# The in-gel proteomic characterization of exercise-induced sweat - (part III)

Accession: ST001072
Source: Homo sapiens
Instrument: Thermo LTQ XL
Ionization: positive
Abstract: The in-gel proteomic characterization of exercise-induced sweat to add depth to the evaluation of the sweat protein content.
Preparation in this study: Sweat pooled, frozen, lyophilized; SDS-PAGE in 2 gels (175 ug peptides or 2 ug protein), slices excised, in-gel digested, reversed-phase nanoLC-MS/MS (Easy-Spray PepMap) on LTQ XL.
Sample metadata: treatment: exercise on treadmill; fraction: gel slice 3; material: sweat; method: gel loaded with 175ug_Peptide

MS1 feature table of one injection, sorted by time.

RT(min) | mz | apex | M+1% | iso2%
45.40 | 357.178 | 2.9e4 | - | -
45.40 | 1035.527 | 2.7e4 | - | -
45.53 | 580.286 | 5.2e4 | - | -
45.53 | 1066.533 | 4.8e4 | - | -
45.83 | 878.438 | 9.8e5 | 40 | 12
45.83 | 779.369 | 9.0e5 | 31 | 7
45.83 | 1113.184 | 6.9e5 | - | -
45.83 | 551.257 | 3.5e5 | 18 | -
45.83 | 991.522 | 2.8e5 | 48 | 10
45.83 | 1201.692 | 2.6e5 | 63 | -
45.83 | 1045.565 | 2.4e5 | 56 | -
45.83 | 932.481 | 2.0e5 | 38 | -
45.83 | 664.342 | 1.7e5 | 27 | -
45.83 | 1143.098 | 1.7e5 | 71 | -
45.83 | 1008.545 | 1.6e5 | 101 | -
45.83 | 779.954 | 1.6e5 | - | -
45.83 | 437.215 | 1.5e5 | - | -
45.83 | 1120.565 | 1.4e5 | 50 | 12
45.83 | 758.416 | 1.3e5 | 31 | -
45.83 | 1314.776 | 1.2e5 | 61 | -
45.83 | 409.220 | 1.2e5 | - | -
45.83 | 1177.586 | 1.2e5 | - | -
45.83 | 1110.586 | 1.1e5 | 39 | -
45.83 | 850.443 | 1.1e5 | 47 | -
45.83 | 1112.382 | 1.0e5 | - | -
45.83 | 666.285 | 1.0e5 | - | -
45.83 | 1427.860 | 9.9e4 | 74 | -
45.83 | 845.448 | 8.8e4 | - | -
45.83 | 836.496 | 8.4e4 | 92 | -
45.83 | 1142.848 | 7.8e4 | - | -
45.83 | 590.326 | 7.1e4 | - | -
45.83 | 636.347 | 5.8e4 | - | -
45.83 | 1109.979 | 5.7e4 | - | -
45.83 | 458.188 | 5.4e4 | - | -
45.83 | 714.433 | 5.4e4 | 82 | -
45.83 | 1142.595 | 5.0e4 | - | -
45.83 | 661.363 | 4.8e4 | - | -
45.83 | 438.174 | 4.6e4 | - | -
45.83 | 480.220 | 4.4e4 | - | -
45.83 | 1420.672 | 4.2e4 | 41 | -
45.83 | 1438.249 | 4.2e4 | - | -
45.83 | 1110.898 | 4.0e4 | - | -
45.83 | 1110.380 | 4.0e4 | - | -
45.83 | 657.891 | 3.6e4 | - | -
45.83 | 1138.344 | 3.4e4 | - | -
45.83 | 762.343 | 3.4e4 | - | -
45.83 | 1171.367 | 3.3e4 | - | -
45.83 | 489.278 | 3.3e4 | - | -
45.83 | 376.194 | 3.3e4 | - | -
45.83 | 877.527 | 2.9e4 | - | -
45.83 | 359.171 | 2.9e4 | - | -
45.83 | 429.173 | 2.7e4 | - | -
45.83 | 1116.783 | 2.7e4 | - | -
45.83 | 412.147 | 2.3e4 | - | -
45.98 | 1112.984 | 7.3e5 | 5 | -
45.98 | 1112.783 | 6.2e5 | 24 | -
45.98 | 1113.384 | 4.8e5 | - | -
45.98 | 1112.583 | 4.1e5 | 71 | -
45.98 | 1110.838 | 1.1e5 | 71 | -
45.98 | 1390.477 | 7.6e4 | - | -
45.98 | 1390.727 | 5.7e4 | 162 | -
45.98 | 1110.181 | 5.5e4 | - | -
45.98 | 1144.246 | 5.1e4 | 129 | -
45.98 | 1109.578 | 4.8e4 | - | -
45.98 | 526.335 | 3.9e4 | - | -
45.98 | 523.263 | 3.9e4 | - | -
45.98 | 594.288 | 3.6e4 | - | -
45.98 | 1106.831 | 3.3e4 | - | -
45.98 | 1036.061 | 2.8e4 | - | -
45.98 | 1107.177 | 2.5e4 | - | -
46.28 | 1571.171 | 4.1e4 | - | -
46.28 | 1570.920 | 3.2e4 | - | -
46.44 | 1443.374 | 3.6e5 | 10 | -
46.44 | 1442.622 | 2.3e5 | 173 | -
46.44 | 1278.565 | 1.2e5 | 140 | -
46.44 | 1370.099 | 1.0e5 | 116 | -
46.44 | 1442.371 | 9.8e4 | - | -
46.44 | 1205.790 | 8.1e4 | 74 | -
46.44 | 1238.303 | 5.9e4 | - | -
46.44 | 1206.041 | 5.8e4 | 73 | -
46.44 | 1238.052 | 5.7e4 | 99 | -
46.44 | 1238.804 | 4.3e4 | - | -
46.44 | 1486.009 | 4.3e4 | - | -
46.44 | 1810.359 | 4.1e4 | - | -
46.44 | 1485.674 | 3.5e4 | - | -
46.44 | 1165.278 | 3.4e4 | 83 | -
46.44 | 1109.779 | 3.4e4 | - | -
46.44 | 1607.053 | 3.4e4 | 152 | -
46.44 | 1154.700 | 3.4e4 | - | -
46.44 | 1534.157 | 3.3e4 | 51 | -
46.44 | 1138.596 | 3.0e4 | - | -
46.44 | 1329.838 | 3.0e4 | - | -
46.44 | 659.241 | 2.9e4 | - | -
46.44 | 1406.361 | 2.6e4 | - | -
46.44 | 1255.928 | 2.5e4 | - | -
46.44 | 1256.262 | 2.5e4 | - | -
46.44 | 1278.315 | 2.4e4 | - | -
46.44 | 1534.658 | 2.4e4 | - | -
46.44 | 1206.906 | 2.4e4 | 134 | -
46.60 | 1442.873 | 4.2e5 | 28 | -
